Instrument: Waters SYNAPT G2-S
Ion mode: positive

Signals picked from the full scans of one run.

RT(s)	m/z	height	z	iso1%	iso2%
735	550.621	2.2e2	-	-	-
735	188.118	2.1e2	-	-	-
735	321.202	2.0e2	-	-	-
735	168.113	1.9e2	-	-	-
735	190.107	1.8e2	-	-	-
735	214.110	1.8e2	-	-	-
735	151.097	1.5e2	-	-	-
735	267.156	1.5e2	-	-	-
738	216.124	4.1e2	-	-	-
738	313.158	2.7e2	-	-	-
738	123.100	2.6e2	-	-	-
738	182.189	2.0e2	-	-	-
738	269.864	1.6e2	-	-	-
738	235.167	1.3e2	-	-	-
738	787.670	1.3e2	-	-	-
743	293.170	5.8e2	-	-	-
743	192.148	1.7e2	-	-	-
743	335.215	1.6e2	-	-	-
743	249.107	1.4e2	-	-	-
743	244.122	1.3e2	-	-	-
743	349.269	1.3e2	-	-	-
746	187.126	7.9e2	-	-	-
746	399.174	4.7e2	-	-	-
746	235.128	3.6e2	-	-	-
746	207.097	3.3e2	-	-	-
746	125.071	3.0e2	-	-	-
746	153.113	2.3e2	-	-	-
746	167.092	2.3e2	-	-	-
746	277.174	2.2e2	-	-	-
746	293.206	2.0e2	-	-	-
746	159.095	1.8e2	-	-	-
746	309.164	1.5e2	-	-	-
750	467.200	1.1e3	-	-	-
750	239.087	7.9e2	-	-	-
750	150.102	5.2e2	-	-	-
750	249.144	2.9e2	-	-	-
750	167.117	2.9e2	-	-	-
750	175.083	2.5e2	-	-	-
750	122.071	2.3e2	-	-	-
750	166.132	2.2e2	-	-	-
750	505.859	2.2e2	-	-	-
750	375.246	2.2e2	-	-	-
750	787.583	2.0e2	-	-	-
750	179.116	1.7e2	-	-	-
750	379.907	1.1e2	-	-	-
754	139.097	4.5e2	-	-	-
754	745.584	2.6e2	-	-	-
754	427.842	2.4e2	-	-	-
754	221.084	1.8e2	-	-	-
754	184.979	1.4e2	-	-	-
758	111.091	6.2e2	-	-	-
758	707.124	4.9e2	-	-	-
758	354.281	4.8e2	-	-	-
758	259.113	3.3e2	-	-	-
758	313.236	2.6e2	-	-	-
758	165.048	2.6e2	-	-	-
758	771.600	2.5e2	-	-	-
758	394.300	2.0e2	-	-	-
758	259.149	1.6e2	-	-	-
758	100.075	1.6e2	-	-	-
763	191.127	3.3e2	-	-	-
763	331.223	2.8e2	-	-	-
763	259.093	2.6e2	-	-	-
763	312.255	2.4e2	-	-	-
763	689.524	1.7e2	-	-	-
763	299.143	1.7e2	-	-	-
763	181.106	1.7e2	-	-	-
766	258.277	4.0e2	-	-	-
766	241.175	3.7e2	-	-	-
766	121.038	3.7e2	-	-	-
766	180.112	3.2e2	-	-	-
766	305.156	3.1e2	-	-	-
766	302.076	3.0e2	-	-	-
766	262.111	2.8e2	-	-	-
766	307.148	2.5e2	-	-	-
766	241.101	2.1e2	-	-	-
766	214.113	2.0e2	-	-	-
766	272.188	1.7e2	-	-	-
766	214.250	1.7e2	-	-	-
766	323.119	1.1e2	-	-	-
771	125.082	1.9e3	-	-	-
771	663.448	1.3e3	-	-	-
771	215.087	9.2e2	-	-	-
771	331.206	7.0e2	-	-	-
771	236.165	4.7e2	-	-	-
771	372.163	3.2e2	-	-	-
771	221.161	3.0e2	-	-	-
771	385.292	2.4e2	-	-	-
771	175.128	2.2e2	-	-	-
771	188.117	2.2e2	-	-	-
771	263.196	1.9e2	-	-	-
771	106.064	1.8e2	-	-	-
771	154.097	1.3e2	-	-	-
771	104.070	1.2e2	-	-	-
771	206.065	1.2e2	-	-	-
774	289.151	6.0e2	-	-	-
774	361.242	2.3e2	-	-	-
774	114.090	2.1e2	-	-	-
774	180.065	2.1e2	-	-	-
774	387.133	1.7e2	-	-	-
774	189.050	1.7e2	-	-	-
774	252.124	1.1e2	-	-	-
777	123.091	8.0e2	-	-	-
777	199.179	7.5e2	-	-	-
777	339.155	7.2e2	-	-	-
777	152.105	2.4e2	-	-	-
777	801.684	1.7e2	-	-	-
777	727.495	1.4e2	-	-	-
782	125.106	5.9e2	-	-	-
782	285.129	4.5e2	-	-	-
782	443.201	3.4e2	-	-	-
782	167.078	3.3e2	-	-	-
782	302.142	2.6e2	-	-	-
782	295.148	1.9e2	-	-	-
782	249.181	1.8e2	-	-	-
782	202.133	1.8e2	-	-	-
785	149.106	3.0e2	-	-	-
785	263.161	2.0e2	-	-	-
785	192.135	1.9e2	-	-	-
790	102.127	1.4e3	-	-	-
790	175.952	5.8e2	-	-	-
790	216.127	4.8e2	-	-	-
790	130.159	2.7e2	-	-	-
790	291.154	2.6e2	-	-	-
790	325.195	2.3e2	-	-	-
790	165.100	2.2e2	-	-	-
794	103.955	1.9e3	-	-	-
794	107.966	1.8e3	-	-	-
794	243.940	1.7e3	-	-	-
794	360.241	1.1e3	-	-	-
794	110.071	8.9e2	-	-	-
794	146.980	8.4e2	-	-	-
794	342.866	8.2e2	-	-	-
794	157.082	5.9e2	-	-	-
794	355.279	5.9e2	-	-	-
794	341.264	5.2e2	-	-	-
794	177.114	4.7e2	-	-	-
794	144.080	4.4e2	-	-	-
794	251.124	3.9e2	-	-	-
794	305.153	3.4e2	-	-	-
794	313.233	3.2e2	-	-	-
794	233.909	3.2e2	-	-	-
798	148.086	1.5e3	-	-	-
798	213.109	1.4e3	-	-	-
798	231.121	1.3e3	-	-	-
798	105.953	9.7e2	-	-	-
798	166.097	9.6e2	-	-	-
798	136.111	9.5e2	-	-	-
798	252.874	8.0e2	-	-	-
798	336.191	7.4e2	-	-	-
798	207.110	6.8e2	-	-	-
798	163.097	6.5e2	-	-	-
798	175.096	5.5e2	-	-	-
798	193.129	5.3e2	-	-	-
798	149.082	3.7e2	-	-	-
798	272.149	2.8e2	-	-	-
802	189.113	1.9e3	-	-	-
802	165.112	1.8e3	-	-	-
802	125.070	6.2e2	-	-	-
802	226.156	2.5e2	-	-	-
805	112.966	1.9e3	-	-	-
805	137.963	1.7e3	-	-	-
805	133.063	1.3e3	-	-	-
805	121.957	1.3e3	-	-	-
805	125.963	1.0e3	-	-	-
805	156.889	8.6e2	-	-	-
805	114.957	5.9e2	-	-	-
805	206.885	5.2e2	-	-	-
805	282.219	3.6e2	-	-	-
810	122.963	8.6e2	-	-	-
810	184.884	6.1e2	-	-	-
810	127.978	3.1e2	-	-	-
810	110.975	2.7e2	-	-	-
810	127.955	2.3e2	-	-	-
813	109.968	1.2e3	-	-	-
813	111.968	1.0e3	-	-	-
813	115.978	5.4e2	-	-	-
818	230.888	9.6e2	-	-	-
818	138.963	9.0e2	-	-	-
818	102.012	8.7e2	-	-	-
818	101.985	1.9e2	-	-	-
822	158.001	4.6e2	-	-	-
822	188.937	3.9e2	-	-	-
822	246.860	3.6e2	-	-	-
822	246.895	2.9e2	-	-	-
822	207.110	2.8e2	-	-	-
826	208.942	2.2e3	-	-	-
826	236.937	2.1e3	-	-	-
826	117.934	2.0e3	-	-	-
826	142.965	1.9e3	-	-	-
826	191.939	1.8e3	-	-	-
826	181.932	1.2e3	-	-	-
826	247.890	9.0e2	-	-	-
826	279.862	8.7e2	1	25	-
826	135.991	7.9e2	-	-	-
826	101.939	7.2e2	-	-	-
826	217.858	6.1e2	-	-	-
826	321.883	3.7e2	-	-	-
826	348.883	2.9e2	-	-	-
826	297.872	2.6e2	-	-	-
826	269.871	2.6e2	-	-	-
826	277.891	2.2e2	-	-	-
826	136.462	1.9e2	-	-	-
830	158.960	2.1e3	-	-	-
830	172.976	1.4e3	-	-	-
830	131.949	1.1e3	-	-	-
830	262.855	1.1e3	-	-	-
830	201.886	9.0e2	-	-	-
830	116.950	7.7e2	-	-	-
830	275.886	6.7e2	-	-	-
830	276.881	6.4e2	-	-	-
830	160.963	5.7e2	-	-	-
830	194.926	5.5e2	-	-	-
830	303.882	5.2e2	-	-	-
830	193.929	4.8e2	-	-	-
830	234.860	4.6e2	-	-	-
830	222.958	4.6e2	-	-	-
830	263.864	3.3e2	-	-	-
830	169.906	3.1e2	-	-	-
830	196.409	2.6e2	-	-	-
830	367.825	2.5e2	-	-	-
830	155.963	2.2e2	-	-	-
830	115.939	2.0e2	-	-	-
830	114.934	1.9e2	-	-	-
830	339.830	1.9e2	-	-	-
830	129.954	1.8e2	-	-	-
833	114.970	1.9e3	-	-	-
833	307.857	1.1e3	-	-	-
833	124.955	6.4e2	-	-	-
833	392.811	6.3e2	-	-	-
833	191.930	5.9e2	-	-	-
833	258.884	5.1e2	-	-	-
833	219.896	4.8e2	-	-	-
833	213.888	4.6e2	-	-	-
833	149.905	4.5e2	-	-	-
833	219.928	4.5e2	-	-	-
833	270.905	4.2e2	-	-	-
833	157.960	2.2e2	-	-	-
833	224.905	1.5e2	-	-	-
833	257.881	1.3e2	-	-	-
838	197.915	2.0e2	-	-	-
838	179.936	1.4e2	-	-	-
841	269.907	8.0e2	-	-	-
841	201.955	6.0e2	-	-	-
841	103.955	4.6e2	-	-	-
841	218.865	3.0e2	-	-	-
841	385.833	2.4e2	-	-	-
841	247.881	1.8e2	-	-	-
846	150.913	5.6e2	-	-	-
846	197.908	4.7e2	-	-	-
846	276.883	3.7e2	-	-	-
846	288.919	3.4e2	-	-	-
846	246.892	3.3e2	-	-	-
846	153.911	3.3e2	-	-	-
846	248.901	2.4e2	-	-	-
846	290.856	2.2e2	-	-	-
846	212.936	2.1e2	-	-	-
846	169.930	2.0e2	-	-	-
846	134.941	1.8e2	-	-	-
846	404.836	1.0e2	-	-	-
849	197.900	3.4e2	-	-	-
849	192.918	2.1e2	-	-	-
849	238.935	2.1e2	-	-	-
849	174.990	1.7e2	-	-	-
849	402.805	1.6e2	-	-	-
849	267.874	1.5e2	-	-	-
849	125.963	1.2e2	-	-	-
849	202.963	1.1e2	-	-	-
857	216.935	2.5e2	-	-	-
857	325.867	2.2e2	-	-	-
857	317.850	1.8e2	-	-	-
857	321.888	1.3e2	-	-	-
861	321.881	2.2e2	-	-	-
861	210.926	1.8e2	-	-	-
861	183.922	1.8e2	-	-	-
861	207.942	1.6e2	-	-	-
865	325.859	2.5e2	-	-	-
865	289.907	1.9e2	-	-	-
873	296.905	2.5e2	-	-	-
873	325.052	2.5e2	-	-	-
873	141.071	1.6e2	-	-	-
876	309.175	1.6e2	-	-	-
881	309.082	2.3e2	-	-	-
881	310.935	2.0e2	-	-	-
